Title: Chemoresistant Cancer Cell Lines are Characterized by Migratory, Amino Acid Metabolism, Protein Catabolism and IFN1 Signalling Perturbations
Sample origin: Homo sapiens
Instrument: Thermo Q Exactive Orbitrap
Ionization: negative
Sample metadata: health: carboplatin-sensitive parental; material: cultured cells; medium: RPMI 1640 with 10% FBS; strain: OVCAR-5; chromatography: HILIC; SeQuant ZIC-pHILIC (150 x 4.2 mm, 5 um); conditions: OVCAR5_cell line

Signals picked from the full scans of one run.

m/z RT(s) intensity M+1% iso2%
365.7304 618 5.4e5 - -
171.0661 618 5.1e5 - -
287.7976 618 4.5e5 - -
285.7989 619 1.1e6 - -
320.0434 619 6.4e5 - -
450.0854 619 5.8e5 - -
806.5379 620 1.2e6 - -
221.8112 620 4.9e5 - -
218.0666 622 1.5e6 - -
278.8893 622 7.2e5 - -
199.1334 622 6.8e5 - -
221.7888 622 5.3e5 - -
207.9672 623 2.3e6 - -
127.9951 623 1.8e6 - -
470.0228 623 1.1e6 - -
387.8306 623 5.7e5 - -
229.7903 623 4.4e5 - -
259.0822 624 1.9e6 - -
128.0727 624 1.6e6 - -
298.8980 624 1.4e6 - -
621.0470 624 6.4e5 - -
305.9003 624 6.3e5 - -
407.9318 624 5.6e5 - -
339.1222 625 2.6e6 - -
191.0195 625 8.8e5 - -
216.9673 625 8.7e5 - -
225.9216 625 6.3e5 - -
257.1053 625 5.9e5 - -
199.1701 625 4.8e5 - -
450.0305 625 4.5e5 - -
127.3052 625 2.0e6 - -
128.7710 625 1.8e6 - -
296.8998 625 1.5e6 - -
134.0489 625 1.5e6 - -
170.9963 625 9.7e5 - -
385.8320 625 4.4e5 - -
430.0838 626 9.5e5 - -
130.0819 626 6.0e5 - -
150.0167 627 1.8e6 - -
496.7268 627 1.1e6 - -
307.8983 627 4.5e5 - -
139.0068 628 6.3e5 - -
112.9854 628 5.1e5 - -
209.9654 629 1.2e6 - -
317.8665 629 1.1e6 - -
315.8689 629 8.9e5 - -
418.8951 629 8.6e5 - -
329.8246 629 8.1e5 - -
320.8594 629 8.0e5 - -
318.9791 629 5.8e5 - -
509.9617 629 5.3e5 - -
183.9412 629 3.8e5 - -
322.0007 630 2.5e6 26 -
494.7288 630 1.2e6 - -
409.7920 630 1.1e6 - -
448.0325 630 6.8e5 - -
807.5401 630 5.7e5 - -
181.9434 630 4.7e5 - -
128.7677 630 4.6e5 - -
103.0397 630 4.4e5 - -
511.9613 631 4.9e5 - -
152.0018 631 4.8e5 - -
127.3086 631 4.5e5 - -
321.6958 632 4.8e5 - -
204.8380 633 8.8e5 - -
472.0212 633 5.0e5 - -
119.0348 635 8.2e5 - -
490.1465 635 5.3e5 - -
115.0397 635 3.0e5 - -
334.6572 636 3.1e5 - -
128.0164 637 2.1e6 - -
252.9523 637 8.4e5 - -
330.6619 637 4.1e5 - -
205.8642 637 3.7e5 - -
254.9504 637 3.7e5 - -
547.3167 637 3.6e5 - -
203.8669 637 3.4e5 - -
245.1138 637 2.3e5 - -
337.0096 638 9.5e5 - -
89.0299 638 3.2e5 - -
185.1053 638 3.0e5 - -
157.1230 638 2.6e5 - -
340.9810 638 2.3e5 - -
89.0182 639 3.3e5 - -
280.7950 639 2.3e5 - -
297.7657 640 7.1e5 - -
149.0451 640 5.0e5 - -
339.0079 640 4.4e5 - -
187.0972 640 4.1e5 - -
205.8057 640 2.8e5 - -
203.8083 640 2.7e5 - -
367.7290 640 2.6e5 - -
237.1238 640 2.5e5 - -
740.4941 641 1.3e6 - -
205.8160 641 3.1e5 - -
277.8529 641 3.0e5 - -
294.7984 641 2.7e5 - -
256.0937 641 2.4e5 - -
163.0609 641 2.4e5 - -
187.0719 642 2.8e5 - -
140.0714 642 2.6e5 - -
433.1396 642 2.5e5 - -
321.0514 643 1.3e6 - -
323.0498 643 6.6e5 - -
741.4962 644 5.4e5 - -
320.9137 645 4.1e5 - -
130.1046 645 4.1e5 - -
128.0534 645 2.9e5 - -
130.0739 645 2.3e5 - -
227.9854 645 2.2e6 - -
739.4959 645 1.3e6 - -
116.0714 645 1.1e6 - -
225.0065 645 8.6e5 - -
677.4950 645 7.2e5 - -
210.0108 645 6.4e5 - -
138.8598 645 6.0e5 - -
161.8842 645 5.8e5 - -
171.0660 645 5.6e5 - -
372.2209 645 5.2e5 - -
407.8479 645 4.5e5 - -
214.0064 645 3.3e5 - -
238.1080 645 3.3e5 - -
231.9803 645 3.0e5 - -
229.9830 646 1.7e6 - -
318.9160 646 1.0e6 - -
210.0193 646 8.6e5 - -
227.0045 646 4.3e5 - -
325.8837 646 3.7e5 - -
169.0980 646 3.7e5 - -
155.0095 646 3.1e5 - -
205.8680 646 3.0e5 - -
329.8789 646 2.4e5 - -
203.8082 646 2.3e5 - -
178.0717 647 2.3e6 - -
137.1042 647 2.3e6 - -
212.0077 647 5.7e5 - -
212.0173 647 5.6e5 - -
405.8502 647 4.1e5 - -
323.1034 648 1.4e6 17 55
316.9178 648 9.6e5 - -
198.8645 648 6.5e5 - -
131.0848 648 2.5e5 - -
339.0613 649 7.7e5 - -
238.7560 649 6.1e5 - -
293.1755 649 5.6e5 - -
678.4991 649 3.7e5 - -
98.0245 649 2.3e5 - -
327.8813 650 4.1e5 - -
409.8465 650 3.1e5 - -
270.9628 650 2.5e5 - -
515.3267 651 1.6e6 21 -
205.8518 651 5.5e5 - -
203.8537 651 4.8e5 - -
341.0596 651 3.6e5 - -
208.8332 651 3.3e5 - -
224.8014 651 3.0e5 - -
259.1293 652 3.2e5 - -
222.8033 652 2.3e5 - -
116.0350 653 1.3e6 - -
192.0333 653 1.0e6 - -
147.0431 653 2.6e5 - -
599.3843 654 3.7e5 - -
196.8316 654 2.4e5 - -
332.6591 655 4.1e5 - -
139.8967 655 3.7e5 - -
230.9054 655 3.7e5 - -
103.0147 655 1.0e6 - -
583.3449 655 5.1e5 39 -
355.0201 656 1.0e6 - -
357.0186 656 5.9e5 - -
228.9077 656 5.4e5 - -
293.0987 656 4.1e5 - -
205.8160 656 3.9e5 - -
203.8185 656 2.9e5 - -
334.6572 656 2.6e5 - -
341.8427 656 2.5e5 - -
214.7975 657 2.0e6 - -
212.7998 657 1.3e6 - -
598.3814 657 9.2e5 - -
225.9778 657 4.5e5 - -
343.8400 657 3.8e5 - -
339.9839 657 3.8e5 - -
241.9280 657 2.6e5 - -
345.8375 657 2.5e5 - -
131.0095 658 1.8e6 - -
203.8140 658 4.3e5 - -
287.7972 658 4.1e5 - -
144.0299 659 1.5e6 - -
203.8677 659 4.8e5 - -
205.8650 659 4.4e5 - -
189.8370 660 2.9e5 - -
168.0274 660 2.9e5 - -
165.0765 663 1.6e6 - -
203.0670 663 9.7e5 - -
126.0194 664 6.5e5 - -
147.0296 664 2.4e5 - -
299.7632 664 2.3e5 - -
359.0160 665 5.2e5 - -
784.1476 665 3.2e5 - -
600.3799 665 2.6e5 - -
